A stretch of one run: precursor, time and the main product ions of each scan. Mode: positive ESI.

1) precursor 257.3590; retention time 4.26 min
165.1600	543
165.9977	236
184.0532	217
187.0255	374
197.0605	339
211.0246	214
219.0841	491
237.0627	999
238.1146	645
239.0570	364

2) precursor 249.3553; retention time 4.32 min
113.1118	183
114.1170	718
115.0774	35
131.1270	451
189.1170	608
190.0985	999
207.1547	480
228.9846	54
229.9464	63
231.0671	226

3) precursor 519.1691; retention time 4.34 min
271.1295	999
357.0903	297
373.1646	470
431.1286	563
461.0800	360
472.0755	259
500.1355	703
501.0538	740
502.1229	562
503.1187	506

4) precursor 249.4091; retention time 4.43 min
114.0904	341
189.0453	235
190.0646	873
191.0160	134
201.9816	150
205.9113	105
207.0633	304
230.0846	236
231.0373	999
232.1292	129

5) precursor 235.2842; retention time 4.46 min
142.8968	341
160.9829	321
173.0806	268
175.0346	278
186.9797	238
190.9812	673
193.0740	286
206.1212	292
215.0249	916
217.0137	999

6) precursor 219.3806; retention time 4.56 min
121.0837	29
147.0843	77
148.9279	164
170.8719	42
176.9276	29
189.0215	49
191.0075	999
192.0221	64
199.9269	50
200.9634	348

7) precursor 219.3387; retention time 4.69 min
109.0399	404
123.1314	470
130.0533	331
139.9908	340
174.1157	637
189.1781	541
190.2094	796
191.1096	999
199.0323	955
201.2015	712

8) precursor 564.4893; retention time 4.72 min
258.9776	216
328.0834	236
328.9561	200
435.2834	398
503.1093	189
545.0581	464
546.1251	370
547.1573	882
548.0134	317
548.3750	999

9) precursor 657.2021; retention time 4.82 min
421.1133	15
486.1050	102
487.0861	62
504.1453	91
505.0921	18
621.1018	121
622.1287	71
638.6827	24
639.1547	999
640.1167	353

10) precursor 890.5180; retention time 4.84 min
607.1702	119
622.0883	232
640.0109	82
718.1688	130
802.2505	470
803.1545	92
844.2378	138
870.1934	115
872.2415	999
873.2247	410

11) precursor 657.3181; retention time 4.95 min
421.1419	43
486.0963	105
505.0770	49
621.1058	164
621.9350	72
622.1097	93
638.0443	83
639.1212	999
640.0834	328
640.9177	44

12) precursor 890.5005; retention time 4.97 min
622.1247	251
694.9496	177
695.8631	178
760.1446	179
802.2448	375
844.2898	185
852.0997	326
870.0276	375
871.1694	303
872.1938	999

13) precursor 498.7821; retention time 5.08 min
259.0317	156
260.0845	21
261.0295	999
262.0102	118
480.0748	19

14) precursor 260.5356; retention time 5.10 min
119.9906	247
175.1781	253
213.0378	244
215.1388	386
216.0277	909
219.0081	999
231.1105	329
241.0728	494
242.0388	319
243.0060	404

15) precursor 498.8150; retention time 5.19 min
259.0212	999
260.0590	166
261.0129	848
451.9188	135
465.0233	135
479.0627	589
480.1498	483
481.1250	670
482.0151	452
482.2587	126

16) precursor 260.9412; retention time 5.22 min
213.0344	325
214.0847	315
215.0787	278
216.0502	733
219.0672	489
232.0045	759
241.0350	947
242.0783	999
243.1018	963
250.0247	373

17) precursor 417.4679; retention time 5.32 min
167.0470	638
180.9793	102
224.8863	87
233.0258	351
387.0840	999
388.0662	192
398.0386	83
399.1003	302
400.0919	88
401.0043	75

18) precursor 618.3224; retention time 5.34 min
357.1127	195
358.0854	93
460.1118	43
461.0817	51
481.1442	999
482.1610	152
483.1204	39
488.1598	260
489.1363	78
600.0627	43

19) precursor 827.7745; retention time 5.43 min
291.0804	406
292.1583	54
559.2004	999
559.6269	13
560.1865	238
561.2123	31

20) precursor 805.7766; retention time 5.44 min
269.1030	518
270.0972	73
381.1387	64
519.2072	94
537.2155	999
538.2429	183
649.2224	114
693.2537	102
787.4326	192
788.4020	136

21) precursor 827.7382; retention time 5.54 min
291.1238	394
292.0692	43
441.1167	25
514.0769	26
515.2227	31
559.1958	999
560.1663	224
560.3125	20
561.1473	39
780.1667	17

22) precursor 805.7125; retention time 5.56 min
269.1372	742
270.0709	118
537.2229	999
538.1971	351
649.2011	126
650.0953	102
785.2184	99
786.0163	106
787.3452	426
788.2100	213

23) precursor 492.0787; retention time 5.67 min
337.0690	426
338.0744	308
354.1208	209
355.1108	218
455.0959	400
457.1003	251
472.2032	501
473.1792	999
474.0683	565
475.1127	588

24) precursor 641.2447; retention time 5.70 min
459.1429	48
460.0848	59
488.1748	67
504.0378	52
596.1029	45
609.1118	45
622.1788	213
623.0989	999
624.0994	247
626.1941	51

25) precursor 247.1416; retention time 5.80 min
107.0678	65
133.0264	214
151.0370	549
163.0070	143
175.1104	221
177.0451	115
191.0465	351
201.0436	393
219.0169	225
229.0410	999

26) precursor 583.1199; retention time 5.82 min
450.9980	59
479.2711	45
502.9735	49
520.6797	55
544.9282	48
547.1025	53
564.0510	769
565.0085	999
566.0081	373
566.9978	183

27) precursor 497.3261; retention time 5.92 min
226.1114	391
254.1128	301
299.0892	172
350.1882	211
378.1982	174
380.1992	442
398.1545	318
426.1533	191
469.2479	999
470.2331	289

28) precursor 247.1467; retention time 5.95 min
120.0702	990
144.0210	313
173.0147	409
175.0833	714
200.0466	672
201.0786	815
217.0836	999
227.1669	539
228.1631	398
229.0723	949

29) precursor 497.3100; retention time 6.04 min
258.9964	255
334.0732	235
397.8549	147
398.1529	324
452.1470	242
469.1862	999
470.2709	325
479.0919	215
480.2059	213
481.1272	229

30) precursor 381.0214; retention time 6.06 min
301.0383	88
318.9950	556
319.9702	110
335.0235	285
336.9989	350
345.0210	317
361.0365	231
362.0548	186
363.0014	999
364.0219	159

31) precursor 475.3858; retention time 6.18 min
283.1467	577
285.1702	422
311.0981	429
341.1407	809
351.1926	436
421.2544	648
439.2193	894
456.1358	419
457.2411	999
458.2335	420

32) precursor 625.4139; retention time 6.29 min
364.0885	62
460.1307	120
461.1388	37
462.1218	139
463.1095	34
488.1213	999
489.0897	264
490.1646	36
607.0297	57
608.1591	63

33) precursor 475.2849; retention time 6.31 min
285.1663	200
341.1591	209
387.1765	184
437.1656	193
439.2598	499
455.2069	376
456.1082	192
457.2209	999
458.2671	410
459.2288	502

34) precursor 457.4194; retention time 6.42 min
281.1323	134
283.1370	146
285.1397	160
311.2382	93
421.2132	355
422.2222	145
438.2000	359
439.2235	999
440.1980	294
441.2108	242

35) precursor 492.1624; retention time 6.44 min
323.1594	393
341.1362	308
439.2492	223
446.0732	235
455.0904	229
457.2180	536
472.2403	736
473.1363	999
474.1827	526
475.1395	855

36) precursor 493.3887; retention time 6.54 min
247.0489	170
346.1324	726
347.1565	203
394.1208	999
395.1223	250
422.1282	365
429.2232	675
430.2313	180
465.1881	764
466.2039	220

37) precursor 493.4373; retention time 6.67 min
259.0747	443
346.1270	434
347.1299	387
394.0796	908
429.1682	653
465.1735	999
474.1077	803
475.2238	907
476.1402	673
477.1833	820

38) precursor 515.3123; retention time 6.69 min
385.1626	79
451.1627	999
452.2252	401
470.1549	91
471.1004	86
478.2530	86
479.1552	108
496.1361	313
497.1816	350
498.1267	212

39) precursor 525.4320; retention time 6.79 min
235.1133	100
317.1507	116
327.0671	72
362.1465	512
363.1079	100
426.1441	825
427.0938	296
480.1788	245
497.2062	999
498.1861	240

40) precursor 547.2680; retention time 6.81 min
383.2654	153
447.2100	162
500.1566	156
519.2418	999
520.1685	325
528.2458	268
529.1066	447
529.3336	213
530.0814	223
538.1598	258

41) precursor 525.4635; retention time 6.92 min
362.1701	260
426.1370	712
427.1407	197
480.2079	293
497.2021	999
498.1778	288
506.1761	354
507.0900	424
508.0895	197
509.2262	340

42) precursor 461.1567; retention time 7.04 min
265.1179	777
269.1746	254
283.1367	526
287.1355	205
353.1816	204
381.2257	265
441.2598	701
442.2042	321
443.2285	999
444.2493	427

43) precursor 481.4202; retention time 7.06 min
318.0912	261
382.1494	263
399.1721	180
410.1160	164
436.1680	221
453.1741	999
454.2137	268
462.1075	124
463.2582	195
464.1539	133

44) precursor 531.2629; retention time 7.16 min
368.9612	83
412.1406	70
419.0408	121
432.1272	102
503.2089	999
504.2459	315
512.1599	113
513.0474	156
514.2285	190
519.4280	102

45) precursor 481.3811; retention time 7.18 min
301.1750	340
319.1148	353
411.1907	607
423.1975	489
453.1596	579
461.2863	530
462.1952	480
463.2056	999
464.1624	458
465.1883	322

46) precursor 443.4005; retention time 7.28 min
285.1513	999
286.1202	249
287.2113	73
315.2038	214
337.1699	70
355.1345	265
367.2351	93
373.1605	445
407.2611	71
425.2647	182

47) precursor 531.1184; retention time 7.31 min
285.0652	420
433.1629	302
443.2439	542
456.0115	321
503.2294	999
504.1595	309
511.2037	598
512.1508	882
513.2101	976
514.1531	559

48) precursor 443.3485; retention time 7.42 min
285.1548	908
353.1613	353
371.1675	744
373.1837	308
405.1936	227
407.2283	190
423.2136	695
424.2240	601
425.2486	999
426.2414	460

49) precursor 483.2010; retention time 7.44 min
411.1723	340
423.1949	275
446.1421	339
447.1723	231
453.1436	257
463.2714	999
464.1360	760
465.2009	987
466.1062	506
467.0644	343

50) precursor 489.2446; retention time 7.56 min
291.1081	136
342.1656	214
346.1461	113
390.1339	597
391.1265	123
429.2100	999
430.2180	197
461.1943	382
462.2254	119
471.2186	109

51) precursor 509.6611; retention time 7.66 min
311.1001	73
346.1347	353
362.1796	90
365.1844	66
410.1305	846
411.1297	245
464.2335	209
465.2164	91
481.2278	999
482.1969	291

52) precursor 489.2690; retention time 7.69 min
357.1032	341
390.1917	558
429.2256	942
443.1742	408
469.2750	368
470.1843	545
471.2210	999
472.1495	481
472.3248	354
473.1747	331

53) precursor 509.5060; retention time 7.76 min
346.1483	247
347.1936	72
362.1547	101
365.1554	81
410.1003	882
411.1215	176
464.1929	198
465.1659	99
481.2081	999
482.2215	224

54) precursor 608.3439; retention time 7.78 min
491.0916	200
519.0806	351
520.1099	207
547.1281	285
562.0482	999
563.0812	536
589.0575	195
589.2858	157
590.1299	301
591.2332	235

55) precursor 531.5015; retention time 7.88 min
430.2681	351
443.1373	340
472.0047	286
473.0427	277
484.1357	280
486.0241	331
503.2604	999
512.1439	593
513.2438	889
514.1224	440

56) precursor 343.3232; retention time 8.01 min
155.1374	131
240.1625	999
282.1979	152
297.0103	125
314.1247	218
324.2449	749
324.9628	113
325.2386	326
325.9567	119
326.2986	245

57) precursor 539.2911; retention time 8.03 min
331.1280	925
372.1609	292
441.2104	504
453.1860	290
468.0180	679
519.2786	286
520.2234	655
521.1528	780
522.1777	999
523.2074	954

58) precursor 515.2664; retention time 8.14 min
340.0914	118
388.0771	40
445.1615	50
479.0830	47
487.2182	999
488.2514	258
495.3476	53
496.0596	47
496.9785	43
497.1769	52

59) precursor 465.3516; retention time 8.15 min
273.1670	63
318.1254	320
319.1501	78
366.1158	376
367.1351	109
394.1522	110
420.1942	197
421.1960	82
437.2064	999
438.2076	210

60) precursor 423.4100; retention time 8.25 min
223.0217	215
241.0842	205
295.0687	850
337.2410	228
341.0540	231
351.1197	785
352.1157	363
369.0427	999
369.1985	414
405.2382	312

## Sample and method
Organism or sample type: Fungi
Mass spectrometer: amaZon X
Preparation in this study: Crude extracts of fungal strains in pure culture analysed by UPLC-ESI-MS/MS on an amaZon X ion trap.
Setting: root endosphere isolate
Material: crude extract of pure fungal culture
Method: UPLC-ESI-MS/MS, amaZon X
Study: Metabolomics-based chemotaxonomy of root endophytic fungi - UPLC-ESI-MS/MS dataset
